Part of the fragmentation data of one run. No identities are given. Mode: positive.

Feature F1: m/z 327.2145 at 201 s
strong (>30%): 267.266 285.278 286.281 303.289
medium (5-30%): 97.064 97.100 105.070 107.085 117.091 131.087 136.087 151.147 165.164 173.150 180.053 187.075 188.159 209.186 269.284 270.283 273.216 287.286 295.183 307.150 308.267 309.173 310.221 325.200

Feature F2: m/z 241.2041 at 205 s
strong (>30%): 241.203
medium (5-30%): 95.085 109.100 123.115 205.120 225.147 239.129 239.236
weak (<5%): 96.089 97.104 99.045 127.148 137.130 139.072 155.105 173.042 195.044 196.073 207.055 207.132 209.151 212.089 220.084 223.091 223.167 226.098 230.097 239.167

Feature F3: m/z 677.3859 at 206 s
strong (>30%): 674.358 674.885 675.391
medium (5-30%): 112.075 133.086 137.063 151.036 178.111 209.078 234.172 295.085 313.086 337.100 347.166 350.180 351.222 359.221 365.137 365.186 393.206 437.250 476.085 481.266 528.033 666.373 666.868 670.381 675.039

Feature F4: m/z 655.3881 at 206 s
strong (>30%): 655.382
medium (5-30%): 109.102 133.065 133.085 177.113 200.109 261.144 274.009 276.113 297.167 331.175 332.193 365.116 369.138 371.223 375.195 380.970 401.209 437.243 531.212 536.827 551.244 551.757 589.867 621.210 652.870 653.374 653.873

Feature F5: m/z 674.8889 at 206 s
strong (>30%): 133.085 349.179 663.896 666.372 672.414 672.909 674.887
medium (5-30%): 155.066 166.085 177.112 181.046 195.123 221.133 239.153 249.081 261.128 287.146 313.090 337.113 343.099 393.207 437.233 473.191 482.249 525.285 664.915 666.882 667.876

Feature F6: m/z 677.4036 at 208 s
strong (>30%): 151.036 169.048 313.091 314.092 337.104 365.133 674.887 675.388
medium (5-30%): 125.057 129.103 131.082 173.160 199.097 300.198 307.102 321.165 371.219 393.213 421.188 474.091 491.274 545.387 574.235 602.717 637.228 655.878 667.245 675.477

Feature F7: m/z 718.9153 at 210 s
strong (>30%): 133.085 716.430 716.938 718.910
medium (5-30%): 95.045 99.047 133.049 143.074 181.047 200.099 261.131 335.178 342.192 343.106 344.105 349.179 353.154 353.187 357.215 377.191 399.050 514.258 525.277 593.634 694.484 707.919 708.418 717.362

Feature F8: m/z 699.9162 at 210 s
strong (>30%): 133.085 696.900 697.884 698.257 699.914
medium (5-30%): 122.069 159.065 219.177 223.074 261.118 269.081 286.045 354.162 355.073 383.201 438.229 459.246 538.814 575.331 614.267 616.674 617.247 639.262 654.854 677.897 688.159 697.244 697.402

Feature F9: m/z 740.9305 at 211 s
strong (>30%): 133.084 437.235 729.914 738.440 738.960 739.227 740.927
medium (5-30%): 137.098 144.075 161.120 177.114 179.097 215.119 277.167 287.148 305.166 312.171 356.123 481.262 486.167 503.253 549.290 695.236 696.865 729.661 730.424 732.905 737.972

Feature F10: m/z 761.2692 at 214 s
strong (>30%): 181.049 343.099
medium (5-30%): 97.027 131.084 153.054 182.053 183.051 199.057 227.145 265.107 300.201 315.086 330.110 388.265 393.203 401.157 402.167 404.118 461.172 507.298 672.323 680.374 718.417 728.282 751.939 752.432 754.437 754.924

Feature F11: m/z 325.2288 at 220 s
strong (>30%): 285.276
medium (5-30%): 110.059 111.115 123.115 150.125 153.123 169.118 187.161 199.167 201.192 205.188 215.201 219.195 227.199 233.105 233.157 246.871 249.138 267.265 268.271 273.180 284.856 286.278 287.289 291.195 303.289 304.285 307.168

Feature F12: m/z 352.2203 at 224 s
strong (>30%): 350.203 352.216
medium (5-30%): 113.033 123.080 127.039 175.117 189.123 192.145 200.108 204.767 236.162 239.160 269.127 277.062 289.069 304.231 316.199 333.194 349.200 350.170

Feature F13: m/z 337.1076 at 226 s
strong (>30%): 335.180 337.104
medium (5-30%): 77.971 118.899 119.083 121.100 141.112 151.108 159.100 188.113 197.163 209.120 219.171 224.102 253.187 257.252 271.022 275.156 275.271 279.161 283.188 292.956 304.200

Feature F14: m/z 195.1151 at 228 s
strong (>30%): 105.033 195.113
medium (5-30%): 98.976 123.043 125.036 135.057 135.112 139.052 141.079 149.096 153.072 165.060 175.146 176.063 177.108 184.088 193.084

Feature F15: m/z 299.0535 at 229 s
strong (>30%): 257.246 297.055 299.052
medium (5-30%): 109.077 110.078 115.048 122.999 137.136 158.975 160.974 186.984 187.161 195.172 200.984 213.003 239.235 240.238 255.007 258.249 275.255 297.147 297.241
weak (<5%): 129.046 130.046 153.123 173.001 276.261 280.281

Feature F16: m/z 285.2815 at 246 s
strong (>30%): 113.059 117.089 121.099 125.094 135.115 145.125 149.130 153.128 159.138 170.066 177.162 183.148 187.163 191.161 201.182 215.201 216.203 229.217 243.229 247.171 247.237 249.182 280.711
medium (5-30%): 109.100 111.082 125.019 151.144 179.174

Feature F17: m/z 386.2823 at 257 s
strong (>30%): 386.277
medium (5-30%): 95.060 95.083 101.061 120.057 132.978 134.067 135.117 142.077 148.088 150.059 151.078 163.013 169.125 171.120 175.075 182.092 183.100 184.123 207.991 250.152 312.192 341.056 353.236 367.208 367.233 383.353 384.243

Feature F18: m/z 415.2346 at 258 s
strong (>30%): 227.127 415.229
medium (5-30%): 105.074 107.083 113.096 119.082 125.097 171.102 189.109 199.063 207.069 228.135 265.088 362.276 379.261 384.241 397.216 413.267
weak (<5%): 99.041 111.084 153.086 216.156 221.156 231.103 236.095 280.041 296.194 336.216

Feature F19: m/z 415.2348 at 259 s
strong (>30%): 227.126 415.230
medium (5-30%): 97.102 125.093 143.105 153.090 171.102 172.103 189.111 228.132 361.239 361.270 388.136 397.221 413.261
weak (<5%): 123.036 126.098 135.085 144.111 195.133 203.007 239.130 301.132 327.207 377.208 398.219 412.235 413.670

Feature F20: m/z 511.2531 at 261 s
strong (>30%): 511.247
medium (5-30%): 93.083 100.051 105.031 110.066 127.113 133.098 156.102 157.075 158.093 165.090 183.099 193.122 213.071 229.145 231.139 258.110 261.102 284.041 294.220 325.214 332.102 353.172 394.326 453.180 479.324 509.275 509.291

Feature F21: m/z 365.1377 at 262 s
strong (>30%): 365.133
medium (5-30%): 101.019 105.068 124.052 137.053 147.073 161.132 221.079 243.099 249.137 267.092 278.881 282.712 329.210 345.125 363.175 363.226

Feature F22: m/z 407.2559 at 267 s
strong (>30%): 407.251
medium (5-30%): 107.054 114.098 121.037 121.100 125.100 139.048 171.097 193.155 198.127 245.084 290.227 295.230 342.247 343.145 371.242 372.266 373.229 387.189 387.230 388.101 388.191
weak (<5%): 207.136 377.228 389.253 405.221

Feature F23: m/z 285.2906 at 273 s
strong (>30%): 240.230
medium (5-30%): 103.075 107.086 115.116 117.091 125.094 128.068 135.116 139.112 163.145 177.161 181.157 187.172 191.183 209.186 215.199 241.232 242.236 272.126
weak (<5%): 97.102 104.076 115.075 151.147 154.129 217.039 229.214 249.791 274.170

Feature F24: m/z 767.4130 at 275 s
strong (>30%): 240.230 365.277 366.280
medium (5-30%): 125.059 126.051 133.083 137.862 167.103 190.117 241.234 262.211 292.164 307.269 315.210 343.292 344.299 357.234 365.139 367.282 399.253 413.274 492.346 494.297 526.020 688.258
weak (<5%): 117.062 153.096 297.020

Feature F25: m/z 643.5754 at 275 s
strong (>30%): 240.230 241.235 343.294
medium (5-30%): 125.095 139.112 171.076 183.180 205.034 220.111 222.104 235.106 249.138 291.162 301.280 302.290 310.204 335.229 343.189 344.296 345.302 355.114 361.213 373.229 439.233 485.256 530.274 566.079 575.365

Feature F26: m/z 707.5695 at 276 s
strong (>30%): 240.232 365.276 707.565
medium (5-30%): 95.086 105.070 117.093 124.081 135.075 146.094 155.098 166.099 199.121 203.112 238.137 239.152 241.233 262.211 265.156 267.096 290.179 297.153 307.270 308.272 343.295 363.138 366.275 566.358 704.554

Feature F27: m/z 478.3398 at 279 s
strong (>30%): 316.284 478.335
medium (5-30%): 107.089 121.041 127.111 133.977 144.068 167.046 167.108 175.143 183.013 187.002 189.128 204.110 217.080 223.106 230.115 245.137 249.160 304.304 309.161 317.287 319.165 341.181 359.247 383.228 460.280 464.281

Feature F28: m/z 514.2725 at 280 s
strong (>30%): 514.269
medium (5-30%): 111.041 117.074 123.082 137.093 141.058 153.092 165.025 205.162 209.153 211.131 215.181 224.013 246.140 251.113 260.120 273.174 287.982 313.201 364.292 395.240 432.108 461.274 478.280 480.371 485.251 511.297 512.250

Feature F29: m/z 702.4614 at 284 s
strong (>30%): 316.282
medium (5-30%): 280.259 281.263 298.271 317.287 318.287 702.459
weak (<5%): 260.235 262.252 389.308

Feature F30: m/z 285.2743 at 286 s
strong (>30%): 285.277
medium (5-30%): 101.061 106.090 107.083 111.084 117.087 125.096 127.075 129.088 139.112 149.132 153.123 161.130 163.143 167.138 171.136 173.151 174.153 187.166 196.178 223.213 229.218 240.225 249.144 265.141 265.252 267.189 283.690

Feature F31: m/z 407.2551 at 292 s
strong (>30%): 389.243 407.252
medium (5-30%): 105.068 121.039 143.086 173.131 175.073 250.140 266.064 369.204 387.233 405.182
weak (<5%): 91.051 119.081 123.077 134.047 139.053 141.971 149.135 169.103 178.079 201.125 231.163 236.162 280.118 327.186 350.145 405.226

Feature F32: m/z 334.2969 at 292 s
strong (>30%): 316.282 334.292
medium (5-30%): 102.053 105.068 107.087 145.098 149.059 150.065 171.136 195.122 213.124 214.117 237.224 239.200 269.248 281.270 298.274 317.282
weak (<5%): 94.062 109.058 145.050 199.105 202.104 223.094 248.069 252.238 257.214 280.258

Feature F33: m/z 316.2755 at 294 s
strong (>30%): 263.238 280.261 298.271 299.272
medium (5-30%): 96.089 105.029 121.102 149.058 149.135 151.074 155.108 156.110 159.070 163.110 203.100 204.147 206.189 208.029 231.130 234.068 238.235 247.080 251.207 254.244 267.135 278.241 281.272 301.077

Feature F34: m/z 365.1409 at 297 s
strong (>30%): 348.252
medium (5-30%): 99.081 107.080 195.147 210.112 212.130 219.089 227.145 235.140 280.192 285.215 285.277 307.155 312.105 341.234 349.259 363.176

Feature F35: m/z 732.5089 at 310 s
strong (>30%): 318.298
medium (5-30%): 282.275 319.302
weak (<5%): 264.263 300.285 320.308 437.198

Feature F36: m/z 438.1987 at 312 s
strong (>30%): 436.267 438.194
medium (5-30%): 119.085 150.095 225.079 225.103 227.061 237.150 254.095 338.297 350.156 352.272 357.132 392.220 405.293

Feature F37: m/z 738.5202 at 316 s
strong (>30%): 344.314
medium (5-30%): 102.067 107.083 177.085 177.109 205.117 230.143 242.241 278.277 287.180 288.265 290.282 291.290 308.293 326.307 327.306 345.320 346.324 410.183 415.179 417.201 463.305 484.769 535.344 637.775 736.385
weak (<5%): 109.104 173.092

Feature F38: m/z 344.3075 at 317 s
strong (>30%): 163.076 308.292 309.296
medium (5-30%): 94.058 105.032 106.033 121.097 126.089 137.084 164.113 165.096 211.134 225.153 242.245 243.254 248.091 255.234 277.280 278.281 291.263 309.203 310.221 311.264 322.142 325.244 326.305 327.307 335.178

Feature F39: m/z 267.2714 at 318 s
strong (>30%): 95.085 103.074 110.105 111.122 123.114 125.132 127.150 133.980 141.161 147.119 151.076 151.115 165.165 185.122 247.174 249.256 265.176
medium (5-30%): 109.095 137.137 153.126 231.166 265.111

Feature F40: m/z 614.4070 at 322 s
strong (>30%): 282.278 300.290
medium (5-30%): 211.205 253.269 283.281 301.289
weak (<5%): 95.084 105.033 105.072 148.119 197.191 209.156 231.087 245.187 247.092 251.166 252.269 255.050 264.267 265.252 277.217 283.152 289.096 302.295 309.196 337.098 425.268 446.181

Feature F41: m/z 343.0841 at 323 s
strong (>30%): 105.033 149.060 163.074 343.082
medium (5-30%): 120.102 150.061 150.979 164.079 194.971 212.983 220.994 235.009 238.997 240.230 247.236 265.008 266.991 283.026 285.027 298.307 307.764 325.201 325.237 326.202 326.231 340.112 341.053 341.115

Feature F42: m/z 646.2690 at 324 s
strong (>30%): 149.059 337.104
medium (5-30%): 315.121
weak (<5%): 105.032 150.063 316.123 332.146

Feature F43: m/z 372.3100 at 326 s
strong (>30%): 149.058 372.308
medium (5-30%): 139.072 149.134 177.165 201.079 227.123 258.222 268.068 268.260 288.147 313.237 319.180 341.108 356.678
weak (<5%): 91.049 113.058 133.100 160.115 165.966 171.110 199.074 235.176 240.102 294.217 334.258 370.140 370.278

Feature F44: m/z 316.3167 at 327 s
strong (>30%): 149.058 316.318
medium (5-30%): 105.032 150.063 263.232
weak (<5%): 109.101 113.094 125.091 133.102 134.081 134.104 134.983 137.132 141.093 151.065 151.113 157.115 163.148 175.146 198.194 209.123 237.113 245.240 253.044 263.195 279.222 280.277 281.107

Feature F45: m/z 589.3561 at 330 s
strong (>30%): 289.141
medium (5-30%): 83.923 127.115 139.076 183.137 197.129 202.098 227.125 228.132 233.123 256.083 271.222 277.134 278.151 285.168 290.149 291.148 295.220 298.684 299.179 305.109 317.122 386.856 553.349 556.362 557.324 569.313 571.352

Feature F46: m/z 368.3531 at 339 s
strong (>30%): 368.352
medium (5-30%): 102.091 106.046 141.069 247.036 255.206 291.162 299.165 349.241 351.253 353.243 365.165 366.140 366.257
weak (<5%): 108.089 139.112 151.044 277.225 280.271 282.271 307.228 323.147 329.210 352.257 357.700 359.226 365.126

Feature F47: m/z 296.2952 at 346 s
strong (>30%): 296.294
medium (5-30%): 239.234 257.246 275.254
weak (<5%): 97.067 97.098 101.967 109.098 123.119 129.091 133.095 137.093 137.130 139.110 140.994 153.124 187.004 195.130 219.207 240.268 258.254 258.280 261.218 273.085 273.143 277.215 279.227 294.087

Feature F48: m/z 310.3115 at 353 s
strong (>30%): 93.069 121.098 153.128 217.198 221.198 227.184 228.905 271.263 275.083 275.254 280.296 284.169 292.294 293.211 293.286

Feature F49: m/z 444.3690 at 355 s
strong (>30%): 444.364
medium (5-30%): 93.069 99.041 105.068 119.068 127.113 130.087 136.923 159.122 162.139 165.086 201.145 221.083 275.215 291.189 293.198 299.110 319.126 339.036 362.128 362.230 368.295 373.160 386.293 409.262 424.311 441.363 442.265

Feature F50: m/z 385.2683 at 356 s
strong (>30%): 196.093 385.265
medium (5-30%): 108.083 128.111 131.050 138.087 139.086 165.089 279.209 349.268 353.272 383.335
weak (<5%): 109.023 122.098 156.095 189.044 195.066 196.151 213.109 239.243 245.190 268.984 278.165 308.145 361.194 367.258 368.764 383.302

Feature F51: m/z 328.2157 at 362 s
strong (>30%): 312.326
medium (5-30%): 97.100 109.098 111.083 123.109 151.148 159.984 186.904 191.171 207.207 220.217 237.224 259.166 267.267 268.268 268.295 269.209 282.315 283.311 285.277 286.280 287.273 294.322 304.040 309.276 312.200 313.329 322.049

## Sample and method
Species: Homo sapiens
Mass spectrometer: maXis
Sample: material: skin swab
Study: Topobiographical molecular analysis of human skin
